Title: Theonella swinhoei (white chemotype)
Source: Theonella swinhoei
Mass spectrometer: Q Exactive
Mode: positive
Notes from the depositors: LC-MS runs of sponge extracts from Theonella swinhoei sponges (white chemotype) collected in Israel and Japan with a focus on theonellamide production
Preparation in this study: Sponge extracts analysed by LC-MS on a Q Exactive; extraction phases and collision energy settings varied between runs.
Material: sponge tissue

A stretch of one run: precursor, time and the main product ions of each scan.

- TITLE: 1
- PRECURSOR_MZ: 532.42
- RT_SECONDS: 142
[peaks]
527.904 / 53
526.902 / 118
525.904 / 106
524.902 / 130
493.899 / 41
492.897 / 53
468.914 / 44
448.943 / 116
447.945 / 111
446.943 / 180
431.932 / 57
430.932 / 214
429.934 / 197
428.933 / 316
413.923 / 42
412.920 / 142
411.923 / 126
410.922 / 215
402.936 / 157
401.939 / 147
400.938 / 232
396.961 / 41
395.959 / 58
390.954 / 71
376.941 / 81
375.943 / 185
374.942 / 591
373.944 / 545
372.943 / 1000
354.932 / 64
334.962 / 105
333.965 / 97
332.963 / 225
314.953 / 44
258.963 / 82
218.983 / 132
END

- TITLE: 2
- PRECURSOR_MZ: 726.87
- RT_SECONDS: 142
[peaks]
641.885 / 270
640.881 / 451
639.885 / 220
638.881 / 314
585.902 / 288
584.897 / 510
583.896 / 340
582.893 / 236
528.901 / 274
527.903 / 363
526.902 / 647
525.905 / 457
524.902 / 559
471.911 / 438
470.911 / 1000
469.914 / 672
468.913 / 673
448.944 / 354
447.946 / 322
446.947 / 424
431.932 / 265
430.932 / 608
429.934 / 516
428.934 / 771
412.921 / 431
411.922 / 252
410.922 / 502
402.937 / 185
400.940 / 188
374.942 / 424
373.944 / 400
372.943 / 492
334.962 / 326
333.965 / 339
332.963 / 655
218.983 / 400
END

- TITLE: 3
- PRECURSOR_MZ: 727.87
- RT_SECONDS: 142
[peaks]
641.882 / 255
640.884 / 379
639.884 / 256
638.885 / 317
586.897 / 221
585.898 / 268
584.896 / 458
583.897 / 222
582.893 / 244
528.906 / 257
527.903 / 336
526.902 / 632
525.903 / 379
524.904 / 444
472.912 / 297
471.912 / 521
470.912 / 1000
469.914 / 503
468.913 / 576
448.944 / 330
447.946 / 277
446.945 / 361
431.934 / 312
430.933 / 658
429.935 / 433
428.935 / 676
412.920 / 462
411.923 / 292
410.922 / 401
374.942 / 412
373.944 / 320
372.943 / 524
334.963 / 330
333.965 / 325
332.964 / 574
218.983 / 350
END

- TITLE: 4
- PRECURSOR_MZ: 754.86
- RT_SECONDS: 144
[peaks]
686.837 / 347
685.841 / 473
684.840 / 428
641.883 / 400
640.885 / 603
639.887 / 455
638.884 / 468
605.863 / 385
604.864 / 441
584.890 / 414
583.895 / 315
582.896 / 352
528.904 / 309
527.904 / 587
526.903 / 939
525.904 / 826
524.903 / 899
470.912 / 631
469.914 / 539
468.913 / 762
448.943 / 442
447.944 / 371
446.946 / 655
431.931 / 323
430.932 / 753
429.935 / 682
428.935 / 1000
412.921 / 630
411.924 / 463
410.922 / 646
374.942 / 374
372.943 / 598
334.961 / 384
333.965 / 329
332.963 / 689
218.983 / 333
END

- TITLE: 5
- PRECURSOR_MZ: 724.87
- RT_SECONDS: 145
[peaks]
641.882 / 209
640.884 / 377
639.886 / 246
638.882 / 369
585.891 / 146
584.891 / 326
583.895 / 345
582.894 / 508
528.901 / 195
527.903 / 290
526.900 / 487
525.904 / 414
524.903 / 617
471.911 / 186
470.911 / 431
469.913 / 602
468.913 / 1000
448.944 / 285
447.944 / 208
446.945 / 420
430.932 / 508
429.934 / 376
428.933 / 803
412.921 / 305
411.924 / 314
410.922 / 581
402.935 / 146
400.938 / 240
374.942 / 298
373.944 / 256
372.944 / 545
334.962 / 195
333.965 / 229
332.963 / 675
314.953 / 150
218.983 / 333
END

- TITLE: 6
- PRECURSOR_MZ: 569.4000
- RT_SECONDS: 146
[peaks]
528.900 / 117
527.904 / 164
526.903 / 282
525.904 / 177
524.903 / 217
472.911 / 199
471.912 / 284
470.912 / 583
469.914 / 503
468.913 / 705
448.943 / 285
447.947 / 187
446.944 / 371
432.930 / 130
431.933 / 187
430.932 / 509
429.934 / 372
428.933 / 553
414.872 / 173
413.923 / 121
413.871 / 356
412.922 / 271
411.924 / 195
410.922 / 393
402.934 / 143
376.939 / 133
375.941 / 206
374.942 / 696
373.944 / 593
372.944 / 1000
334.962 / 333
333.964 / 274
332.963 / 642
220.981 / 162
219.984 / 136
218.983 / 427
END

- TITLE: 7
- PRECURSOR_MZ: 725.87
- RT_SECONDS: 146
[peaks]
642.881 / 170
641.881 / 254
640.884 / 453
639.885 / 348
638.883 / 345
585.894 / 233
584.894 / 471
583.895 / 435
582.896 / 436
528.901 / 237
527.903 / 316
526.902 / 660
525.904 / 411
524.903 / 659
471.910 / 226
470.912 / 864
469.914 / 650
468.914 / 1000
448.943 / 316
447.946 / 274
446.945 / 459
431.934 / 197
430.933 / 577
429.935 / 593
428.935 / 861
412.922 / 382
411.924 / 353
410.922 / 559
400.937 / 194
374.941 / 387
373.944 / 331
372.943 / 575
334.962 / 302
333.964 / 296
332.963 / 644
218.983 / 353
END

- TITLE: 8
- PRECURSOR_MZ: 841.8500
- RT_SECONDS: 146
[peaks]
643.884 / 233
642.880 / 508
641.882 / 602
640.882 / 887
639.885 / 612
638.881 / 600
586.892 / 229
585.893 / 260
584.892 / 451
583.895 / 267
528.904 / 383
527.904 / 552
526.901 / 1000
525.904 / 569
524.903 / 847
472.912 / 237
471.911 / 315
470.911 / 539
469.913 / 426
468.912 / 480
448.943 / 425
447.946 / 381
446.945 / 425
431.934 / 250
430.932 / 751
429.935 / 568
428.934 / 877
412.921 / 467
411.923 / 294
410.922 / 560
374.941 / 223
372.944 / 305
334.962 / 337
333.964 / 311
332.963 / 605
218.983 / 271
END

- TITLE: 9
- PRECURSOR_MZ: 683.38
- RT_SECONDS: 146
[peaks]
640.886 / 259
638.885 / 180
586.889 / 203
585.895 / 239
584.892 / 449
583.896 / 366
582.894 / 375
528.900 / 238
527.903 / 334
526.902 / 621
525.905 / 468
524.904 / 562
472.910 / 196
471.911 / 311
470.912 / 831
469.914 / 660
468.914 / 1000
448.942 / 289
447.945 / 276
446.946 / 453
431.933 / 194
430.932 / 571
429.935 / 455
428.934 / 790
413.870 / 243
412.921 / 343
411.923 / 369
410.923 / 470
400.938 / 225
374.942 / 374
373.944 / 382
372.943 / 583
334.963 / 331
333.964 / 258
332.963 / 639
218.983 / 384
END

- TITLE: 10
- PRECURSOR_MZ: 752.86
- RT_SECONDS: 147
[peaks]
684.839 / 523
683.842 / 360
682.841 / 255
656.846 / 364
655.847 / 234
641.882 / 287
640.881 / 517
639.884 / 504
638.886 / 530
584.892 / 277
583.896 / 262
582.893 / 328
528.901 / 217
527.903 / 324
526.902 / 690
525.904 / 617
524.903 / 854
470.912 / 431
469.914 / 330
468.913 / 601
448.944 / 359
447.947 / 352
446.945 / 641
431.935 / 268
430.933 / 555
429.934 / 564
428.934 / 1000
412.922 / 280
411.922 / 354
410.922 / 652
374.941 / 277
372.943 / 504
334.962 / 247
333.964 / 244
332.964 / 543
218.984 / 283
END

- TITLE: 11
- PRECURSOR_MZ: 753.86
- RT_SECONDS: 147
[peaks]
685.840 / 280
684.838 / 334
683.840 / 239
656.846 / 271
641.880 / 258
640.882 / 630
639.887 / 483
638.884 / 490
604.863 / 338
584.892 / 338
583.892 / 239
582.892 / 376
528.903 / 239
527.903 / 389
526.903 / 748
525.903 / 587
524.903 / 900
470.911 / 531
469.913 / 470
468.912 / 631
448.943 / 348
447.945 / 278
446.945 / 561
430.931 / 676
429.935 / 511
428.934 / 1000
412.920 / 418
411.922 / 349
410.922 / 641
374.943 / 237
373.944 / 277
372.943 / 540
334.963 / 244
333.964 / 230
332.964 / 557
218.983 / 345
END

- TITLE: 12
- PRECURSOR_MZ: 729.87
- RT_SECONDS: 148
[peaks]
641.883 / 362
640.881 / 630
639.885 / 462
638.884 / 441
606.861 / 227
584.893 / 312
583.895 / 237
582.894 / 269
528.902 / 236
527.902 / 402
526.901 / 841
525.904 / 565
524.903 / 852
472.910 / 361
471.911 / 392
470.911 / 538
469.912 / 353
468.914 / 455
448.944 / 293
447.945 / 309
446.945 / 529
431.931 / 263
430.932 / 660
429.934 / 481
428.934 / 1000
412.920 / 455
411.922 / 354
410.922 / 703
400.937 / 223
374.941 / 364
373.942 / 229
372.943 / 458
334.962 / 336
333.965 / 263
332.963 / 614
218.983 / 367
END

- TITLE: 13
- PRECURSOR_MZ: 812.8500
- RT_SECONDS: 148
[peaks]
642.881 / 449
641.883 / 589
640.882 / 886
639.884 / 604
638.882 / 606
606.862 / 273
585.891 / 261
584.895 / 298
583.894 / 215
582.894 / 203
528.900 / 388
527.903 / 539
526.902 / 1000
525.904 / 653
524.903 / 815
470.910 / 359
469.914 / 277
468.913 / 441
448.943 / 477
447.946 / 358
446.946 / 493
432.928 / 226
431.932 / 300
430.932 / 772
429.935 / 590
428.934 / 809
412.921 / 468
411.923 / 384
410.922 / 620
374.942 / 238
373.944 / 253
372.943 / 344
334.961 / 352
333.964 / 349
332.963 / 627
218.984 / 244
END

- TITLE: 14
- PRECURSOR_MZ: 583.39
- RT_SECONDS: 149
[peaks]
545.916 / 116
544.915 / 125
528.902 / 393
527.904 / 473
526.903 / 562
525.904 / 133
524.903 / 147
510.891 / 177
509.894 / 201
508.892 / 237
470.911 / 597
469.914 / 747
468.913 / 1000
448.942 / 176
447.945 / 146
446.944 / 176
442.917 / 123
441.919 / 138
440.918 / 209
431.933 / 126
430.931 / 323
429.934 / 246
428.934 / 371
412.921 / 220
411.924 / 189
410.922 / 274
402.936 / 93
400.937 / 101
375.942 / 121
374.941 / 356
373.944 / 427
372.943 / 753
334.962 / 177
333.964 / 182
332.963 / 376
218.983 / 247
END

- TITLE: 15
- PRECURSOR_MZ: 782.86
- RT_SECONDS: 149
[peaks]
642.881 / 326
641.881 / 398
640.882 / 737
639.883 / 580
638.883 / 634
605.863 / 624
604.863 / 642
584.892 / 319
583.895 / 252
582.892 / 285
528.899 / 298
527.903 / 443
526.902 / 955
525.904 / 641
524.903 / 1000
470.911 / 386
469.912 / 399
468.913 / 561
448.943 / 401
447.946 / 373
446.945 / 518
431.933 / 248
430.932 / 698
429.935 / 508
428.934 / 984
412.921 / 433
411.923 / 340
410.922 / 615
400.938 / 220
374.941 / 210
373.944 / 358
372.943 / 784
334.961 / 236
333.964 / 251
332.964 / 584
218.983 / 222
END

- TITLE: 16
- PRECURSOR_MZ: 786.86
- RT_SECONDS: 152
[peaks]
608.863 / 84
607.858 / 125
428.932 / 76
410.921 / 42
376.941 / 120
375.941 / 182
374.941 / 434
373.944 / 220
372.943 / 201
320.936 / 62
319.937 / 246
318.936 / 1000
291.943 / 91
290.941 / 323
272.943 / 233
268.959 / 40
205.958 / 98
204.957 / 958
90.977 / 813
END

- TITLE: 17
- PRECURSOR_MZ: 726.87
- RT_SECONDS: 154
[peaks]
640.879 / 181
604.861 / 119
585.895 / 154
584.894 / 295
583.897 / 144
582.893 / 132
526.902 / 243
525.903 / 130
524.903 / 219
471.911 / 241
470.911 / 481
469.913 / 423
468.912 / 387
430.931 / 232
429.934 / 189
428.936 / 242
412.920 / 169
410.919 / 156
374.945 / 147
373.944 / 127
372.943 / 198
334.961 / 155
333.965 / 125
332.964 / 239
320.936 / 205
319.939 / 174
318.937 / 506
292.940 / 221
290.941 / 177
274.942 / 132
273.945 / 178
272.944 / 1000
226.951 / 430
218.983 / 146
204.957 / 593
158.964 / 248
END

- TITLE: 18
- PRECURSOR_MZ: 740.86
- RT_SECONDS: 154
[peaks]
609.860 / 281
608.860 / 469
607.862 / 482
606.860 / 73
584.891 / 47
526.903 / 45
525.903 / 45
524.900 / 47
470.912 / 66
468.916 / 63
428.937 / 53
372.944 / 44
332.964 / 47
320.935 / 62
319.937 / 59
318.936 / 178
290.943 / 124
288.919 / 101
273.945 / 101
272.944 / 1000
204.957 / 354
158.964 / 88
END

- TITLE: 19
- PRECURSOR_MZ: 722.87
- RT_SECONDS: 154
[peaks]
445.916 / 187
444.915 / 444
426.903 / 58
405.925 / 67
404.923 / 165
386.923 / 42
376.928 / 131
359.930 / 50
358.928 / 205
334.911 / 61
320.935 / 196
319.938 / 215
318.937 / 535
292.939 / 100
291.943 / 279
290.942 / 1000
288.919 / 149
273.945 / 96
272.944 / 647
226.951 / 198
220.932 / 44
206.954 / 173
205.958 / 164
204.957 / 785
176.962 / 51
158.964 / 218
106.951 / 42
END

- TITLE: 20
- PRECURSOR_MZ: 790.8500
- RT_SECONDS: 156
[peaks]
445.918 / 77
444.916 / 165
404.921 / 57
376.929 / 41
359.931 / 49
358.929 / 245
334.912 / 55
321.937 / 46
320.935 / 198
319.938 / 168
318.937 / 367
292.941 / 87
291.943 / 189
290.942 / 802
288.919 / 235
274.943 / 48
273.946 / 126
272.944 / 679
226.951 / 291
220.932 / 86
206.955 / 109
205.959 / 107
204.957 / 615
158.964 / 253
106.951 / 94
90.977 / 1000
END

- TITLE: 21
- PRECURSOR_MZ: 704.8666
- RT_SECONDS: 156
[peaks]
386.925 / 42
319.937 / 135
318.937 / 420
273.945 / 116
272.944 / 746
226.951 / 111
205.958 / 105
204.957 / 657
158.964 / 103
90.977 / 1000
END

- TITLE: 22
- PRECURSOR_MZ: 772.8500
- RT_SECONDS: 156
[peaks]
386.924 / 125
340.930 / 61
320.935 / 66
319.938 / 109
318.937 / 343
274.942 / 45
273.946 / 157
272.944 / 1000
226.951 / 226
205.958 / 52
204.957 / 324
158.964 / 165
END

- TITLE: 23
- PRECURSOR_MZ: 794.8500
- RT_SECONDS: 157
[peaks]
408.919 / 122
386.924 / 83
360.927 / 56
340.931 / 199
320.935 / 55
319.938 / 52
318.937 / 168
292.940 / 81
291.943 / 46
290.942 / 43
274.942 / 80
273.945 / 172
272.944 / 1000
226.951 / 631
204.957 / 181
158.964 / 203
END

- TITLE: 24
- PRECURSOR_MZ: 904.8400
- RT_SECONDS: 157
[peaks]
445.916 / 64
444.915 / 152
408.919 / 67
404.923 / 103
402.900 / 59
386.924 / 54
359.929 / 58
358.930 / 140
334.913 / 112
320.936 / 146
319.938 / 198
318.937 / 569
292.940 / 58
291.944 / 120
290.942 / 465
289.921 / 54
288.919 / 478
274.943 / 60
273.946 / 148
272.944 / 950
242.926 / 80
226.951 / 509
220.931 / 107
206.954 / 67
205.959 / 101
204.957 / 556
158.964 / 416
106.951 / 152
90.977 / 1000
END

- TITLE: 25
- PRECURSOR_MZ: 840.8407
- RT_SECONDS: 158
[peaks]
432.846 / 103
430.851 / 55
386.923 / 63
364.861 / 115
362.927 / 55
362.861 / 69
340.932 / 76
319.939 / 47
318.937 / 148
288.919 / 70
273.945 / 134
272.944 / 1000
242.925 / 73
227.955 / 57
226.951 / 659
204.957 / 269
174.938 / 52
158.964 / 381
122.924 / 90
106.951 / 118
90.977 / 690
END

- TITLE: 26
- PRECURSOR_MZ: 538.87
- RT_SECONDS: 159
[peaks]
354.839 / 82
335.914 / 113
334.913 / 333
334.841 / 72
289.920 / 93
288.920 / 1000
272.944 / 101
266.854 / 116
248.881 / 48
226.952 / 58
221.933 / 52
220.933 / 762
204.956 / 91
198.866 / 88
158.964 / 67
106.951 / 582
90.977 / 463
END

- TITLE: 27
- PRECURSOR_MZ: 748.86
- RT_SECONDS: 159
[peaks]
477.844 / 68
476.842 / 217
460.868 / 42
430.849 / 70
408.919 / 170
408.855 / 120
362.924 / 42
362.862 / 224
346.888 / 45
340.931 / 156
294.874 / 90
273.945 / 75
272.944 / 501
226.951 / 1000
158.964 / 243
122.925 / 41
END

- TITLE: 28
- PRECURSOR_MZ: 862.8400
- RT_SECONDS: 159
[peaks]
658.699 / 125
590.823 / 56
590.716 / 166
522.835 / 77
522.765 / 194
520.834 / 51
506.791 / 71
477.845 / 88
476.843 / 336
460.867 / 45
454.843 / 124
454.778 / 124
452.845 / 83
438.800 / 75
436.871 / 89
408.919 / 262
408.856 / 175
386.854 / 71
384.856 / 65
368.882 / 51
362.861 / 160
341.932 / 51
340.931 / 262
318.866 / 79
316.868 / 108
300.894 / 42
294.874 / 56
288.918 / 56
273.945 / 151
272.944 / 962
242.925 / 119
226.951 / 1000
204.956 / 94
174.938 / 60
158.964 / 365
122.925 / 96
END

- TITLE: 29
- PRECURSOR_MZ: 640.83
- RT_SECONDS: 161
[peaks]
368.882 / 316
301.970 / 119
300.895 / 1000
242.925 / 224
232.907 / 279
232.898 / 231
226.951 / 144
216.922 / 71
174.938 / 67
164.920 / 53
158.964 / 84
120.003 / 110
106.951 / 94
96.922 / 181
90.977 / 103
END

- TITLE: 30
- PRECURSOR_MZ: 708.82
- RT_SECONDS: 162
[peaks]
436.865 / 108
368.881 / 465
301.970 / 194
300.895 / 875
272.944 / 45
255.978 / 94
242.925 / 697
234.894 / 60
233.983 / 51
232.895 / 1000
226.951 / 492
216.923 / 282
174.938 / 165
158.964 / 228
135.977 / 94
122.924 / 116
120.003 / 245
114.893 / 75
112.896 / 171
106.951 / 218
98.919 / 61
96.922 / 360
90.977 / 327
80.948 / 104
END
